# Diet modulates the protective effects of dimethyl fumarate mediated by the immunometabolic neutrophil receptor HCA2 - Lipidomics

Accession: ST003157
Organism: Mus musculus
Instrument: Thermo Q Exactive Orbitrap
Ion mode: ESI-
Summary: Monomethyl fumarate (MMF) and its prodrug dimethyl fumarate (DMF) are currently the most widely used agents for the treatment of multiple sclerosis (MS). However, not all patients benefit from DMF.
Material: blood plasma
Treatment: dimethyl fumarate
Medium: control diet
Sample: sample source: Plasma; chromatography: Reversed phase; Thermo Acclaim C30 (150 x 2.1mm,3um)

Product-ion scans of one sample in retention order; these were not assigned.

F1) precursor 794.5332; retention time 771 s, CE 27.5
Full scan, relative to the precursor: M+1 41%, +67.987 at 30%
91.973 | 15
91.980 | 7
137.849 | 4
163.834 | 5
279.233 | 100
283.265 | 11
331.266 | 22
401.729 | 4
402.078 | 4
464.315 | 8
726.545 | 7

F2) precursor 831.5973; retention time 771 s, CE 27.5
65.047 | 13
91.972 | 35
91.978 | 50
177.020 | 17
269.745 | 16
279.233 | 100
280.237 | 69
283.267 | 27
284.268 | 35
437.389 | 21
521.151 | 19
753.648 | 19

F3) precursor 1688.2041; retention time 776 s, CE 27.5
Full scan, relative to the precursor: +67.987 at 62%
128.256 | 24
152.132 | 28
157.608 | 31
174.567 | 32
213.532 | 28
216.770 | 31
234.133 | 35
275.386 | 42
281.251 | 100
351.193 | 42
452.838 | 45
682.393 | 44
724.853 | 46
858.881 | 48
912.376 | 51

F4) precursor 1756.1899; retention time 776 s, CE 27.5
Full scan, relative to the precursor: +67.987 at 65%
126.984 | 40
131.928 | 39
322.003 | 69
751.239 | 79
809.795 | 78
951.678 | 70
1076.642 | 97
1435.728 | 100

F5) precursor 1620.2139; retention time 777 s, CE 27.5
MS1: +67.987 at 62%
126.579 | 2
168.045 | 4
179.220 | 3
182.425 | 3
198.122 | 3
281.249 | 100
283.264 | 34
508.339 | 8
536.482 | 4
557.938 | 5
727.865 | 4
772.586 | 43
1050.873 | 5

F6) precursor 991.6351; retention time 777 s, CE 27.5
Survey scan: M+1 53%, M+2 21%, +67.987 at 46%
85.094 | 3
88.901 | 3
91.976 | 28
112.987 | 100
168.045 | 3
245.272 | 3
295.015 | 3
329.236 | 4
390.334 | 4
469.370 | 3
589.892 | 4
795.639 | 19
805.603 | 4

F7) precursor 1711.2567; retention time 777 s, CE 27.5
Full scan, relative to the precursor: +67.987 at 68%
146.126 | 8
153.717 | 9
168.045 | 10
188.471 | 9
203.052 | 13
226.885 | 10
229.992 | 11
253.551 | 11
318.765 | 13
526.226 | 13
708.049 | 15
795.640 | 100
796.646 | 55
1030.123 | 18

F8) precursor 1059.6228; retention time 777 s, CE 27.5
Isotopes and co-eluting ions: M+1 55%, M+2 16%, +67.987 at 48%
91.972 | 31
91.979 | 19
112.987 | 100
180.973 | 10
418.194 | 7
550.118 | 8
974.874 | 7

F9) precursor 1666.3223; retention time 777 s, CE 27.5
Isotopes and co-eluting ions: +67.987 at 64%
119.785 | 6
142.114 | 6
162.366 | 6
168.045 | 11
170.611 | 7
179.239 | 6
240.109 | 8
317.017 | 8
384.185 | 10
419.285 | 10
468.427 | 9
520.027 | 9
686.759 | 12
795.640 | 100
796.644 | 74

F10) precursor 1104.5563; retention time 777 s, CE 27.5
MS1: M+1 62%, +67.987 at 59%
91.977 | 25
112.987 | 100
156.902 | 5
180.974 | 14
248.960 | 9
541.548 | 6
677.585 | 6
873.193 | 7

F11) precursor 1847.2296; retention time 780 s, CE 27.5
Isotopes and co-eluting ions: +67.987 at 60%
136.223 | 24
140.199 | 22
141.214 | 22
162.944 | 25
180.973 | 31
183.989 | 26
384.692 | 45
443.144 | 33
564.307 | 37
795.643 | 100
1518.336 | 45
1554.203 | 53
1602.715 | 44

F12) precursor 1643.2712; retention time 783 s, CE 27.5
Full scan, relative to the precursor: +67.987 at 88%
127.498 | 4
161.168 | 5
166.293 | 5
168.044 | 12
171.850 | 8
179.433 | 5
183.406 | 5
184.116 | 6
198.350 | 6
237.007 | 6
281.248 | 13
291.765 | 6
720.502 | 8
727.546 | 7
749.564 | 8
795.641 | 100
796.643 | 87

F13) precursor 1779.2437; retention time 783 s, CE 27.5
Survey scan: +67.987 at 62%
131.421 | 37
169.029 | 38
183.216 | 41
194.061 | 42
240.899 | 49
298.399 | 47
323.497 | 48
429.674 | 52
453.552 | 59
795.640 | 96
796.641 | 100

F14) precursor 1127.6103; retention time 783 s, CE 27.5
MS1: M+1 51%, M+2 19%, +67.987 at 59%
91.977 | 44
112.987 | 100
180.974 | 18
248.960 | 13
290.770 | 8

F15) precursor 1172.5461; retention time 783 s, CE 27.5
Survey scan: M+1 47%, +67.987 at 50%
91.974 | 38
112.987 | 100
140.871 | 8
180.974 | 16
233.950 | 10
247.248 | 9
248.960 | 21
258.863 | 9
309.009 | 9
1088.712 | 17

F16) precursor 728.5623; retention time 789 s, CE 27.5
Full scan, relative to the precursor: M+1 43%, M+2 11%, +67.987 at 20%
91.972 | 4
91.978 | 2
133.875 | 1
212.844 | 1
279.233 | 100
308.166 | 1
448.321 | 3
466.333 | 7
728.562 | 2

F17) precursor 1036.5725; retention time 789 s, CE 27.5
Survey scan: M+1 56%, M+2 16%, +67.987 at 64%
91.974 | 30
112.987 | 100
180.974 | 6
251.074 | 4
359.929 | 4

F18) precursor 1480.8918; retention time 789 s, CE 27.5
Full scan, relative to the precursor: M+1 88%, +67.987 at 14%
270.785 | 17
306.082 | 100
724.718 | 23
970.724 | 22
1371.555 | 20
1475.910 | 23
1480.880 | 53

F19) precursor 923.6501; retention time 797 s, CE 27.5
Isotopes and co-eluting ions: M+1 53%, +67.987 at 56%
91.972 | 16
91.978 | 11
112.987 | 100
795.643 | 15

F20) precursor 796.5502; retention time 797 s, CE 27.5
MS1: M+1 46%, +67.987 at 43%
78.959 | 4
91.977 | 9
156.834 | 3
168.044 | 12
179.144 | 3
279.233 | 100
279.262 | 7
389.096 | 3
448.318 | 7
466.331 | 5
631.463 | 4
728.558 | 6

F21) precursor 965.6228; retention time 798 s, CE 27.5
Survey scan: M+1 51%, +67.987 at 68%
91.977 | 46
92.069 | 10
112.987 | 100
249.250 | 11
467.832 | 11
621.814 | 9
769.628 | 20
839.822 | 11
876.577 | 10

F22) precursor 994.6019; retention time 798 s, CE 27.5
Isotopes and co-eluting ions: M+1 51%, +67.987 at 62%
73.937 | 7
74.945 | 7
75.108 | 8
91.976 | 49
112.987 | 100
119.080 | 8
313.719 | 10
892.017 | 11

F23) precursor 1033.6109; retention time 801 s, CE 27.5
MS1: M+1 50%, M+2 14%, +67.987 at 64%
75.958 | 11
91.971 | 30
91.978 | 52
112.987 | 100
237.241 | 15
702.520 | 16
1010.713 | 18

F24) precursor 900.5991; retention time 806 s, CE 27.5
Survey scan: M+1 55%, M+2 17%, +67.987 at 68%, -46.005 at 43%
80.868 | 14
91.977 | 63
112.987 | 100
119.129 | 12
219.208 | 14

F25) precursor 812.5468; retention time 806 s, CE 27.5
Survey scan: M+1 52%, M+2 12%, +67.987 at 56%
91.974 | 32
98.941 | 10
144.041 | 9
158.015 | 10
201.784 | 10
261.137 | 9
281.249 | 100
283.265 | 39

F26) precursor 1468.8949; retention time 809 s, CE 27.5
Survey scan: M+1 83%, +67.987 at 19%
231.156 | 32
255.952 | 25
306.084 | 100
640.167 | 31
1111.865 | 37

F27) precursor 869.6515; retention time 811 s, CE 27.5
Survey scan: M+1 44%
61.988 | 100
91.972 | 17
91.978 | 15
137.116 | 8
231.773 | 8
359.295 | 13
360.300 | 25

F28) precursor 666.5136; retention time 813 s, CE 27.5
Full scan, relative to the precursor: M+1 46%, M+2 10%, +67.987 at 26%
56.053 | 7
78.960 | 9
91.974 | 33
152.997 | 41
241.218 | 100
288.293 | 35
377.210 | 19
395.222 | 13
591.417 | 9
628.171 | 9

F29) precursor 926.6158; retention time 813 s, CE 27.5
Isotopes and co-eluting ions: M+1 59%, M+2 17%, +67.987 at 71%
91.977 | 43
105.081 | 10
112.987 | 100
117.955 | 10
253.216 | 11
456.517 | 11
691.770 | 10

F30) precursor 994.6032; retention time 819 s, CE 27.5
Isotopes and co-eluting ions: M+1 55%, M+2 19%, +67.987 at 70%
91.975 | 30
112.987 | 100
137.074 | 7
180.088 | 9
320.128 | 9
594.725 | 11
783.853 | 8

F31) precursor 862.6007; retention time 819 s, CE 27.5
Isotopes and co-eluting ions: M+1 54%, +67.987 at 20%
91.975 | 100
147.139 | 18
187.045 | 18
283.244 | 66
303.234 | 44
327.234 | 81
552.379 | 23
555.007 | 19
592.543 | 19

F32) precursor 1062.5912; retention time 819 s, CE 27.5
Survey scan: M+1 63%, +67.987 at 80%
91.972 | 11
91.978 | 17
112.987 | 100
180.973 | 9
221.870 | 7
222.066 | 7

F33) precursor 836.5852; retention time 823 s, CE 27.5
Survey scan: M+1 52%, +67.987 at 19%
91.975 | 24
168.855 | 5
181.959 | 5
266.056 | 4
286.803 | 5
301.732 | 5
303.233 | 100
326.314 | 5
431.292 | 5
503.851 | 5
519.420 | 5
550.353 | 10
637.089 | 5

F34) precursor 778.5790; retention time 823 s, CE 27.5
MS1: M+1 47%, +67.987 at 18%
63.074 | 13
90.127 | 21
91.972 | 31
91.978 | 50
182.777 | 15
242.794 | 18
285.260 | 25
329.250 | 100
500.265 | 18
500.352 | 18
714.310 | 21

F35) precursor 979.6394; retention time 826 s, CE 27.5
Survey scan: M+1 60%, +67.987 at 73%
91.973 | 37
112.987 | 100
516.673 | 10
657.305 | 9
744.456 | 10
783.638 | 18
787.763 | 11

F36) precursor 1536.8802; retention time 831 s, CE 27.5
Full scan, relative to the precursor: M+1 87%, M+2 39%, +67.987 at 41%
152.822 | 6
158.047 | 20
163.218 | 6
164.784 | 6
169.261 | 6
212.057 | 7
262.094 | 7
306.083 | 61
328.065 | 32
355.174 | 6
375.963 | 6
578.958 | 6
582.567 | 8
634.974 | 6
735.792 | 7
958.722 | 8
1161.793 | 29
1468.885 | 100

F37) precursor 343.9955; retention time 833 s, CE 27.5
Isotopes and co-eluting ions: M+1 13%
50.224 | 22
60.717 | 30
85.174 | 23
88.265 | 28
91.978 | 40
142.240 | 26
300.005 | 100
343.995 | 68

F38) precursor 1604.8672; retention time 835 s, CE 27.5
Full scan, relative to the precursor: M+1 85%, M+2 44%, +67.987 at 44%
139.324 | 13
147.861 | 15
152.746 | 13
158.064 | 17
209.268 | 18
240.708 | 20
306.083 | 64
328.065 | 30
424.643 | 20
444.581 | 18
457.024 | 20
1080.766 | 27
1161.795 | 36
1250.975 | 25
1366.796 | 28
1468.895 | 100

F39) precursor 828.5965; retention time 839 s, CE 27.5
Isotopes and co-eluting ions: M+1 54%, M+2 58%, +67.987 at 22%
74.011 | 15
79.011 | 17
91.974 | 71
91.979 | 32
111.936 | 15
152.027 | 16
191.229 | 24
204.917 | 19
247.728 | 17
283.243 | 52
327.232 | 100
412.946 | 19
450.686 | 16
500.340 | 21
518.361 | 47
630.369 | 18

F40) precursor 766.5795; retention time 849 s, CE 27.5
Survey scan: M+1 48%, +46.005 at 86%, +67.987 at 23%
91.976 | 38
141.073 | 8
176.190 | 9
303.233 | 100
330.014 | 11
390.866 | 10
549.212 | 11
664.855 | 9

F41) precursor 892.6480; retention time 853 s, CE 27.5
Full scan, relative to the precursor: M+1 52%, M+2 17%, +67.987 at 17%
91.975 | 49
118.037 | 10
283.242 | 38
303.232 | 25
327.234 | 100
504.384 | 12
522.392 | 32
528.465 | 11
832.623 | 18

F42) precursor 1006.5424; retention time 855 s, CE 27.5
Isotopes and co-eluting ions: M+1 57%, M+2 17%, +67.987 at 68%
91.974 | 63
112.987 | 40
283.245 | 38
291.882 | 15
327.233 | 100
387.176 | 17
492.349 | 21
802.585 | 30
967.960 | 20

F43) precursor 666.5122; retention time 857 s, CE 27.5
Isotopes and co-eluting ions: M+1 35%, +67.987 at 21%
51.965 | 5
78.960 | 15
91.974 | 29
152.997 | 42
241.218 | 100
288.293 | 32
307.825 | 9
377.211 | 12
578.013 | 8

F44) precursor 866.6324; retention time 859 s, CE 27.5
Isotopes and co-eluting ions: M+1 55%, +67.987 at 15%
81.703 | 7
91.974 | 37
94.709 | 10
121.507 | 8
160.040 | 9
303.233 | 100

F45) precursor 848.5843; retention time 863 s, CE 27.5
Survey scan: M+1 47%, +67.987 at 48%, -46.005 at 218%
91.978 | 11
165.043 | 7
218.196 | 7
281.247 | 8
331.265 | 100
348.797 | 7
381.423 | 7
448.318 | 9
477.888 | 7
727.029 | 8

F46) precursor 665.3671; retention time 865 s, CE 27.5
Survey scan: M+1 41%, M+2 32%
52.009 | 16
59.980 | 14
63.004 | 17
69.055 | 17
91.975 | 43
241.220 | 26
615.840 | 21
619.358 | 98
621.379 | 100

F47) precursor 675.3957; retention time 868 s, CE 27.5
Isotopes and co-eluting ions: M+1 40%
65.053 | 15
91.977 | 29
160.843 | 19
167.990 | 18
196.191 | 16
238.951 | 18
261.186 | 29
445.954 | 18
529.463 | 100
585.398 | 54
587.413 | 32
627.916 | 20
631.405 | 59

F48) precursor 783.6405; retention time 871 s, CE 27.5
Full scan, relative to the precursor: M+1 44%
78.959 | 30
91.052 | 10
91.976 | 44
125.134 | 10
130.145 | 11
168.044 | 100
303.699 | 10
381.059 | 11
783.639 | 86

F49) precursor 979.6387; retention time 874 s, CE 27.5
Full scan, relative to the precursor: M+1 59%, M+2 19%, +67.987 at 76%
91.972 | 27
91.978 | 24
112.987 | 100
167.991 | 12
756.174 | 12
783.644 | 17

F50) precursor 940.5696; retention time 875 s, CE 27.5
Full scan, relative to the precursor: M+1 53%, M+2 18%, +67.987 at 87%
86.083 | 12
91.977 | 60
112.987 | 17
122.951 | 12
283.242 | 65
303.234 | 63
310.968 | 16
327.234 | 100
388.710 | 14
494.365 | 46
804.589 | 74

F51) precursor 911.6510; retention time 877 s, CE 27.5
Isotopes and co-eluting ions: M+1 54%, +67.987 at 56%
64.053 | 8
91.974 | 41
112.987 | 100
276.159 | 11
316.739 | 9
500.550 | 9
561.308 | 10
674.416 | 10
783.638 | 17

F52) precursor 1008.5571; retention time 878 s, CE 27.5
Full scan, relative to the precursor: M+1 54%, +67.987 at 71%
91.972 | 35
91.978 | 62
100.851 | 16
112.987 | 49
117.862 | 15
283.243 | 33
303.232 | 61
308.817 | 18
327.233 | 100
332.815 | 17
377.400 | 18
494.359 | 28
534.917 | 18
547.975 | 18
804.586 | 55

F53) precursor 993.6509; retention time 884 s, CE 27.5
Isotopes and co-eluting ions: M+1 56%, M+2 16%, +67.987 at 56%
91.977 | 5
112.987 | 100
168.044 | 3
180.974 | 4
239.108 | 1
287.908 | 1
419.879 | 2
451.243 | 1
681.699 | 1
780.000 | 1
794.790 | 1
797.654 | 21
849.951 | 1

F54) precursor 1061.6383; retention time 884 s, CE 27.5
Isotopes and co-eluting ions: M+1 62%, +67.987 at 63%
91.976 | 8
112.987 | 100
180.974 | 8
183.814 | 2
236.993 | 1
248.960 | 2
404.269 | 1
457.330 | 2
797.654 | 4

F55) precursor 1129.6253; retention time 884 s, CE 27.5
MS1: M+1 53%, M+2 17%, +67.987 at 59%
91.929 | 3
91.975 | 18
110.928 | 2
112.987 | 100
150.098 | 3
180.974 | 15
248.961 | 15
456.897 | 3
797.655 | 4
939.814 | 4
1083.476 | 4

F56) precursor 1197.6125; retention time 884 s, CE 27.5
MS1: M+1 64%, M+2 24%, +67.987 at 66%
91.976 | 39
103.110 | 5
112.987 | 100
136.926 | 5
180.974 | 17
195.117 | 6
248.961 | 23
286.759 | 6
317.929 | 6
770.339 | 8

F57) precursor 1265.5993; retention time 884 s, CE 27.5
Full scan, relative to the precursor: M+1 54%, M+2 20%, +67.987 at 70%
91.973 | 51
91.979 | 15
97.087 | 8
97.937 | 9
112.987 | 100
129.942 | 11
180.974 | 26
248.960 | 20
470.516 | 10
766.435 | 13
956.944 | 14

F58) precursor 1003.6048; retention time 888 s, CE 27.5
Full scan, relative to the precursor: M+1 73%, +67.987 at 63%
91.972 | 68
91.978 | 100
199.187 | 37
203.797 | 45
590.090 | 38
746.227 | 52

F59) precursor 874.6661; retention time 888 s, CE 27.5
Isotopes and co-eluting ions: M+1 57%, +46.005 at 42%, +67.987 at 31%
61.988 | 100
90.065 | 5
91.973 | 15
91.979 | 12
168.044 | 10
224.132 | 6
244.201 | 5
402.840 | 7
540.169 | 7
797.651 | 14

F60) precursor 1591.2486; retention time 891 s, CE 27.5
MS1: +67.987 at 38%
117.008 | 10
259.751 | 19
303.233 | 100
342.810 | 18
392.801 | 23
618.775 | 19
632.327 | 22
716.634 | 23
1394.182 | 22
